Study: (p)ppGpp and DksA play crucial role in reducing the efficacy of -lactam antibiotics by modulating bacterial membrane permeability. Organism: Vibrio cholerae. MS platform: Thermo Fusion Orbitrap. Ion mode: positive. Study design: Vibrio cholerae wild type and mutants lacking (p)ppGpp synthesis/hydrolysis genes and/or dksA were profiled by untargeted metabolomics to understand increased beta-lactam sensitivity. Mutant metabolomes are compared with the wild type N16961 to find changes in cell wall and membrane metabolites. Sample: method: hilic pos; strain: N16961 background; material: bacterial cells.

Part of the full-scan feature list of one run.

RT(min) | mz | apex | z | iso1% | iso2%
4.19 | 433.9087 | 8.0e3 | - | - | -
4.19 | 94.9297 | 6.9e3 | - | - | -
4.19 | 141.9129 | 6.1e3 | - | - | -
4.22 | 242.0772 | 7.9e4 | 1 | 12 | -
4.22 | 431.9113 | 2.7e4 | - | - | -
4.22 | 280.0331 | 2.4e4 | - | - | -
4.22 | 505.8438 | 2.0e4 | - | - | -
4.22 | 413.9400 | 1.7e4 | - | - | -
4.22 | 188.0684 | 1.6e4 | - | - | -
4.22 | 525.1344 | 1.2e4 | - | - | -
4.22 | 172.0945 | 1.2e4 | - | - | -
4.22 | 841.6017 | 1.0e4 | - | - | -
4.22 | 507.8412 | 1.0e4 | - | - | -
4.22 | 124.0870 | 7.9e3 | - | - | -
4.22 | 487.2877 | 7.8e3 | - | - | -
4.22 | 780.8105 | 7.2e3 | - | - | -
4.22 | 929.3136 | 6.6e3 | - | - | -
4.22 | 834.6491 | 6.3e3 | - | - | -
4.22 | 990.1048 | 5.7e3 | - | - | -
4.25 | 266.0748 | 5.4e4 | 1 | 11 | -
4.25 | 227.0429 | 4.5e4 | - | - | -
4.25 | 308.2432 | 3.5e4 | - | - | -
4.25 | 262.9484 | 2.5e4 | - | - | -
4.25 | 260.0878 | 2.0e4 | - | - | -
4.25 | 345.2134 | 1.7e4 | - | - | -
4.25 | 81.0530 | 1.7e4 | - | - | -
4.25 | 187.0366 | 1.6e4 | - | - | -
4.25 | 489.8698 | 1.4e4 | - | - | -
4.25 | 211.0689 | 1.2e4 | - | - | -
4.25 | 245.0900 | 1.2e4 | - | - | -
4.25 | 845.5958 | 1.1e4 | - | - | -
4.25 | 148.0969 | 1.0e4 | - | - | -
4.25 | 413.2172 | 9.8e3 | - | - | -
4.25 | 637.7351 | 8.6e3 | - | - | -
4.25 | 296.0298 | 8.4e3 | - | - | -
4.25 | 655.7063 | 8.0e3 | - | - | -
4.25 | 826.6638 | 7.7e3 | - | - | -
4.25 | 532.8631 | 7.6e3 | - | - | -
4.25 | 639.7322 | 7.5e3 | - | - | -
4.25 | 847.5932 | 7.3e3 | - | - | -
